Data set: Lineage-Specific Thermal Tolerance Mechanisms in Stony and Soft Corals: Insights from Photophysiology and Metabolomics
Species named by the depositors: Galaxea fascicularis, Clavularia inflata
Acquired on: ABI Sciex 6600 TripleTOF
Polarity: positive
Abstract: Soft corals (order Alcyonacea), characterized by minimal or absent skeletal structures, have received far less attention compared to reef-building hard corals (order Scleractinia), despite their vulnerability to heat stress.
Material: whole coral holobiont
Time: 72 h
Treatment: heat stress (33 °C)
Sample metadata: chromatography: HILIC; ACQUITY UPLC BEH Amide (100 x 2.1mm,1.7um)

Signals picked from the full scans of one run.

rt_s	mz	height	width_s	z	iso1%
162	680.546	8.0e6	7	1	46
162	712.607	5.9e6	6	1	41
162	692.546	5.7e6	12	1	51
162	690.370	5.5e6	7	1	34
162	964.600	5.2e6	5	1	67
162	593.457	4.9e6	4	1	41
162	318.300	4.3e6	6	-	-
162	971.511	4.2e6	4	1	53
162	351.253	4.0e6	6	-	-
162	991.502	3.6e6	4	1	71
162	105.621	3.0e6	3	-	-
162	737.612	2.9e6	7	-	-
162	704.546	2.9e6	5	1	42
162	307.227	2.6e6	5	-	-
162	989.487	2.5e6	3	-	-
162	595.472	2.5e6	3	-	-
162	312.290	2.5e6	3	-	-
162	684.540	2.4e6	3	-	-
162	734.555	2.1e6	12	-	-
162	969.497	2.1e6	3	-	-
162	678.531	2.1e6	10	-	-
162	714.531	2.1e6	5	-	-
162	664.516	2.0e6	5	-	-
162	349.237	2.0e6	7	-	-
162	751.478	1.7e6	3	-	-
162	243.211	1.4e6	6	-	-
162	597.490	1.4e6	5	-	-
162	666.531	1.1e7	6	1	48
162	518.421	1.1e7	3	1	32
162	698.591	9.5e6	6	1	40
162	654.532	6.8e6	11	1	46
162	615.498	5.6e6	4	1	42
162	589.483	3.5e6	3	-	-
162	442.389	3.4e6	3	-	-
162	670.526	3.3e6	3	-	-
162	261.221	2.2e6	6	-	-
162	549.178	1.9e6	3	-	-
162	872.603	1.8e6	7	-	-
162	693.309	1.7e6	8	-	-
163	313.274	7.6e6	5	1	25
163	311.258	6.1e6	4	-	-
163	585.451	6.0e6	3	1	38
163	609.198	5.3e6	3	1	51
163	587.467	5.1e6	3	1	42
163	928.598	4.3e6	3	1	48
163	926.583	4.3e6	4	1	62
163	931.539	3.9e6	3	-	-
163	930.613	3.1e6	3	-	-
163	933.554	3.1e6	3	-	-
163	695.325	2.7e6	6	-	-
163	650.225	2.6e6	3	-	-
163	690.532	2.6e6	7	-	-
163	935.568	2.4e6	3	-	-
163	924.567	2.0e6	3	-	-
163	934.645	1.9e6	3	-	-
163	932.628	1.8e6	3	-	-
163	583.436	1.6e6	3	-	-
163	475.269	1.4e6	4	-	-
163	491.264	1.0e6	5	-	-
163	689.358	9.9e5	5	-	-
163	225.123	9.8e5	17	-	-
164	295.238	4.6e6	3	-	-
164	640.516	3.8e6	9	-	-
164	447.251	2.5e6	3	-	-
164	198.011	2.0e6	16	-	-
164	107.049	1.9e6	7	-	-
164	225.112	1.8e6	5	-	-
164	154.980	1.7e6	20	-	-
164	166.072	1.6e6	4	-	-
164	152.107	9.3e5	5	-	-
164	100.076	1.1e7	17	-	-
164	670.561	6.3e6	15	1	40
164	141.007	5.0e6	21	-	-
164	502.390	2.0e6	5	-	-
164	638.500	1.9e6	6	-	-
164	285.242	1.7e6	4	-	-
164	230.140	1.2e6	62	-	-
164	114.091	1.1e6	19	-	-
164	254.901	9.1e5	7	-	-
164	74.931	8.0e5	15	-	-
165	504.405	8.4e6	3	1	36
165	115.958	8.3e6	20	-	-
165	126.078	5.6e6	20	-	-
165	158.981	4.6e6	19	-	-
165	82.065	3.0e6	26	-	-
165	454.389	2.3e6	3	-	-
165	252.904	1.9e6	7	-	-
165	133.968	9.5e5	6	-	-
165	86.097	8.7e5	18	-	-
165	98.060	8.7e5	17	-	-
165	135.092	8.5e5	8	-	-
166	234.041	3.2e6	5	-	-
166	117.955	2.9e6	12	-	-
166	137.059	2.8e6	4	-	-
166	250.907	1.9e6	7	-	-
166	275.055	1.7e6	5	-	-
166	174.995	1.3e6	23	-	-
166	137.071	8.9e5	10	-	-
166	152.082	8.6e5	17	-	-
166	448.342	7.2e6	7	1	34
166	676.491	4.6e6	7	1	38
166	152.983	2.2e6	21	-	-
166	459.311	1.5e6	3	-	-
166	191.154	9.1e5	15	-	-
167	472.343	8.2e6	4	1	34
167	476.374	5.0e6	3	1	29
167	126.066	1.0e6	19	-	-
167	194.154	8.2e5	5	-	-
168	519.314	1.0e7	3	1	30
168	188.128	4.2e6	3	-	-
168	143.004	2.2e6	19	-	-
168	71.606	1.5e6	5	-	-
168	108.081	1.2e6	22	-	-
168	154.123	1.1e6	16	-	-
168	662.476	1.0e6	5	-	-
168	376.248	9.0e5	7	-	-
168	407.189	8.6e5	4	-	-
168	605.421	8.0e5	8	-	-
168	608.429	2.7e6	6	-	-
168	442.389	2.3e6	3	-	-
168	820.666	1.8e6	13	1	55
168	160.061	1.6e6	11	-	-
168	162.077	1.6e6	22	-	-
168	199.098	1.4e6	6	-	-
168	186.077	1.4e6	21	-	-
168	201.088	1.3e6	17	-	-
168	474.358	1.2e6	3	-	-
168	158.071	1.2e6	16	-	-
168	215.104	1.1e6	5	-	-
168	133.076	1.1e6	18	-	-
168	139.098	1.1e6	68	-	-
168	535.248	1.0e6	3	-	-
168	464.265	8.0e5	6	-	-
168	171.067	7.9e5	13	-	-
169	113.035	3.8e6	7	-	-
169	601.264	3.1e6	3	-	-
169	298.119	1.4e6	4	-	-
169	452.373	1.3e6	5	-	-
169	81.070	9.8e5	5	-	-
170	574.326	1.2e7	3	1	29
170	792.635	8.3e6	5	1	54
170	539.289	5.8e6	3	1	28
170	226.134	5.7e6	3	-	-
170	595.246	5.4e6	3	1	30
170	620.295	4.9e6	3	1	51
170	331.284	3.4e6	3	-	-
170	637.228	2.2e6	3	-	-
170	632.272	2.2e6	3	1	57
170	806.651	1.8e6	5	1	70
170	557.299	1.6e6	3	-	-
170	95.086	1.3e6	7	-	-
170	653.204	1.3e6	3	-	-
170	581.267	1.1e6	3	-	-
170	639.226	1.0e6	3	-	-
170	550.411	8.6e5	3	-	-
170	269.227	8.5e5	5	-	-
170	446.327	5.9e6	3	1	24
170	426.358	3.3e6	3	-	-
170	480.332	9.7e5	8	-	-
171	194.118	7.7e6	3	-	-
171	684.577	6.9e6	7	1	47
171	778.619	2.4e6	7	1	51
171	85.029	9.7e5	14	-	-
171	414.358	3.9e6	3	1	28
171	636.460	2.8e6	5	1	35
171	665.189	2.3e6	5	1	52
172	764.603	6.2e6	5	1	43
172	424.342	4.7e6	3	1	31
172	116.071	1.3e6	10	-	-
172	706.214	1.0e6	3	-	-
172	207.124	8.7e5	16	-	-
172	692.487	8.3e5	3	-	-
173	656.546	6.3e6	4	1	41
173	156.150	4.2e6	5	-	-
173	112.062	2.3e6	24	-	-
173	642.531	2.2e6	13	-	-
173	738.587	2.0e6	20	1	56
173	279.243	1.5e6	3	-	-
173	163.123	1.3e6	5	-	-
173	142.007	9.1e5	16	-	-
173	71.718	7.3e6	3	-	-
173	159.028	6.9e6	3	-	-
173	736.573	3.8e6	5	-	-
173	648.211	2.8e6	4	1	62
173	71.605	2.5e6	4	-	-
173	646.191	2.4e6	4	1	50
173	300.204	2.3e6	3	-	-
173	511.256	2.0e6	3	-	-
173	750.587	2.0e6	6	1	44
173	236.018	1.8e6	4	-	-
173	398.327	1.6e6	3	-	-
173	71.829	1.4e6	3	-	-
173	253.195	1.3e6	9	-	-
173	84.081	1.2e6	19	-	-
173	119.035	1.1e6	5	-	-
173	752.603	9.9e5	12	-	-
173	217.122	8.9e5	13	-	-
173	724.571	8.7e5	10	-	-
174	172.133	5.2e6	3	-	-
174	560.359	2.7e6	5	-	-
174	660.447	1.7e6	3	1	64
174	110.035	1.2e6	4	-	-
175	122.097	1.2e7	2	1	13
175	221.095	3.0e6	5	-	-
175	642.436	2.2e6	3	1	54
175	628.515	1.7e6	4	-	-
175	258.135	1.2e6	3	-	-
175	386.326	3.5e6	3	-	-
175	118.065	2.7e6	5	-	-
175	531.375	2.6e6	12	1	34
175	643.534	1.0e6	13	-	-
175	710.557	9.7e5	9	-	-
176	169.097	1.9e6	2	-	-
176	103.054	1.5e6	4	-	-
177	86.060	5.0e6	6	-	-
177	548.395	4.2e6	5	1	34
177	356.279	2.2e6	3	-	-
177	175.079	8.4e6	3	1	17
177	174.124	5.2e6	3	-	-
177	372.311	5.0e6	3	-	-
177	141.139	1.5e6	8	-	-
177	554.058	1.4e6	10	-	-
177	939.510	9.3e5	5	1	68
177	151.098	8.3e5	9	-	-
178	482.348	1.3e6	3	-	-
178	382.295	1.2e6	3	-	-
178	214.109	1.0e6	94	-	-
178	358.296	8.5e5	3	-	-
179	158.118	1.0e7	4	1	8
179	301.216	5.1e6	3	-	-
179	319.227	2.5e6	4	-	-
179	574.468	2.5e6	3	1	32
179	492.369	1.3e6	3	-	-
179	281.190	1.2e6	3	-	-
179	317.211	1.1e6	19	-	-
179	212.093	8.7e5	9	-	-
179	283.205	8.6e5	5	-	-
179	522.379	8.4e6	3	-	-
179	299.201	7.8e6	3	-	-
179	712.067	1.9e6	10	-	-
179	368.279	1.5e6	3	-	-
179	494.384	1.4e6	3	-	-
179	85.051	1.3e6	70	-	-
179	190.109	1.1e6	9	-	-
179	676.441	1.1e6	3	-	-
179	472.400	1.1e6	3	-	-
180	713.067	3.8e6	13	-	-
180	715.064	2.3e6	17	-	-
180	623.177	1.5e6	6	-	-
180	172.087	1.3e6	10	-	-
180	873.075	1.2e6	12	-	-
180	202.109	1.1e6	7	-	-
180	161.107	9.7e5	11	-	-
181	524.408	5.8e6	4	1	32
181	520.363	4.5e6	3	-	-
181	500.393	2.6e6	3	-	-
181	123.067	1.7e6	13	-	-
181	340.047	1.3e6	14	-	-
181	137.071	9.9e5	10	-	-
181	87.092	8.3e5	61	-	-
181	503.344	7.6e6	8	1	29
181	99.055	6.9e6	56	-	-
181	115.123	3.7e6	6	-	-
181	603.363	3.3e6	3	-	-
181	560.359	2.9e6	4	-	-
181	597.341	2.0e6	3	-	-
181	711.070	1.9e6	23	-	-
181	392.191	1.7e6	3	-	-
181	717.061	1.6e6	14	-	-
181	140.591	1.5e6	5	-	-
181	140.718	1.5e6	3	-	-
181	426.322	1.5e6	6	-	-
181	509.297	1.5e6	3	-	-
181	877.069	1.3e6	5	-	-
181	709.073	1.3e6	11	-	-
181	139.062	1.3e6	6	-	-
181	517.361	1.2e6	10	-	-
181	551.062	9.7e5	16	-	-
181	191.093	8.9e5	13	-	-
182	604.373	1.2e7	3	1	43
182	637.368	8.5e6	3	1	29
182	561.366	7.8e6	4	-	-
182	140.595	5.0e6	3	-	-
182	347.194	3.5e6	3	-	-
182	498.379	3.1e6	4	-	-
182	612.375	3.0e6	4	-	-
182	336.165	3.0e6	3	-	-
182	140.845	2.0e6	3	-	-
182	490.353	1.5e6	4	-	-
182	714.066	1.4e6	15	-	-
182	819.739	1.4e6	5	-	-
182	102.091	1.4e6	6	-	-
182	164.082	1.2e6	13	-	-
182	190.098	8.2e5	68	-	-
183	474.379	1.1e7	3	1	20
183	166.086	3.1e6	3	-	-
183	338.050	2.0e6	13	-	-
183	552.061	1.6e6	15	-	-
183	179.041	1.5e6	17	-	-
183	464.337	1.0e7	4	1	28
183	550.373	3.0e6	3	-	-
183	102.128	2.2e6	8	-	-
183	939.509	2.2e6	3	1	55
183	177.044	1.5e6	16	-	-
184	472.363	1.7e6	3	-	-
184	434.247	1.2e6	5	-	-
184	716.064	7.9e5	3	-	-
185	480.345	9.7e6	3	1	23
185	299.160	7.0e6	2	-	-
185	342.264	5.6e6	3	-	-
185	516.390	5.4e6	3	1	35
185	462.321	2.1e6	3	1	25
185	175.060	3.2e6	3	-	-
185	85.029	2.6e6	3	-	-
185	504.390	2.3e6	3	-	-
185	117.055	1.6e6	3	-	-
185	475.227	1.4e6	4	-	-
185	161.044	1.4e6	3	-	-
185	553.060	1.1e6	4	-	-
186	514.374	1.1e7	3	1	31
186	493.237	5.0e6	3	1	30
186	488.312	2.8e6	3	-	-
186	294.316	2.7e6	4	-	-
186	522.342	1.8e6	3	-	-
186	524.276	1.7e6	3	1	31
186	448.319	1.1e6	3	-	-
186	312.326	9.9e5	5	-	-
186	875.071	9.0e5	4	-	-
187	512.359	4.2e6	4	1	39
187	446.348	3.4e6	3	1	32
187	510.343	7.6e6	3	1	30
187	452.314	7.4e6	3	1	29
187	340.248	5.3e6	3	-	-
187	144.982	4.7e6	26	-	-
187	160.097	1.5e6	7	-	-
187	488.359	1.1e6	4	-	-
187	676.442	8.7e5	7	1	42
187	113.046	8.2e5	9	-	-
188	299.201	8.0e6	7	-	-
188	126.078	6.6e6	44	-	-
188	544.340	5.3e6	3	1	42
188	872.604	2.9e6	2	-	-
188	146.980	2.1e6	27	-	-
188	204.087	2.0e6	10	-	-
188	626.537	1.9e6	4	-	-
188	668.583	1.6e6	3	-	-
188	640.552	1.5e6	4	-	-
188	301.216	1.4e6	7	-	-
188	442.354	1.4e6	4	-	-
188	138.066	1.4e6	115	-	-
188	281.190	1.3e6	5	-	-
188	313.180	1.2e6	4	-	-
188	250.907	1.2e6	4	-	-
188	682.599	1.2e6	3	-	-
188	317.211	1.2e6	7	-	-
188	298.274	1.1e6	6	-	-
188	422.236	1.0e6	8	-	-
188	280.264	9.5e5	7	-	-
188	331.190	9.0e5	5	-	-
188	407.292	8.1e5	7	-	-
188	361.245	8.0e5	10	-	-
189	251.180	5.2e6	3	-	-
189	279.174	4.8e6	3	-	-
189	553.332	3.3e6	3	-	-
189	271.169	2.7e6	3	-	-
189	274.274	2.5e6	3	-	-
189	169.101	2.5e6	3	-	-
189	156.150	2.3e6	12	-	-
189	253.195	2.2e6	3	-	-
189	269.190	2.1e6	3	-	-
189	438.298	2.1e6	3	-	-
189	241.122	2.1e6	3	-	-
189	333.243	1.9e6	3	-	-
189	183.117	1.8e6	3	-	-
189	195.117	1.8e6	2	-	-
189	285.221	1.8e6	3	-	-
189	159.117	1.7e6	3	-	-
189	171.117	1.7e6	4	-	-
189	267.211	1.5e6	3	-	-
189	269.226	1.5e6	5	-	-
189	209.133	1.5e6	3	-	-
189	155.086	1.4e6	3	-	-
189	211.148	1.4e6	2	-	-
189	185.133	1.4e6	5	-	-
189	173.133	1.3e6	4	-	-
189	255.137	1.3e6	3	-	-
189	349.274	1.3e6	3	-	-
189	159.017	1.3e6	10	-	-
189	229.120	1.3e6	9	-	-
189	303.232	1.2e6	3	-	-
189	227.105	1.2e6	7	-	-
189	295.169	9.3e5	5	-	-
189	283.206	8.9e5	6	-	-
189	351.253	8.5e5	7	-	-
189	217.122	8.4e5	5	-	-
189	201.164	8.3e5	6	-	-
189	576.354	6.9e6	5	1	40
189	444.369	2.3e6	6	-	-
189	129.066	2.2e6	18	-	-
189	275.074	2.0e6	10	-	-
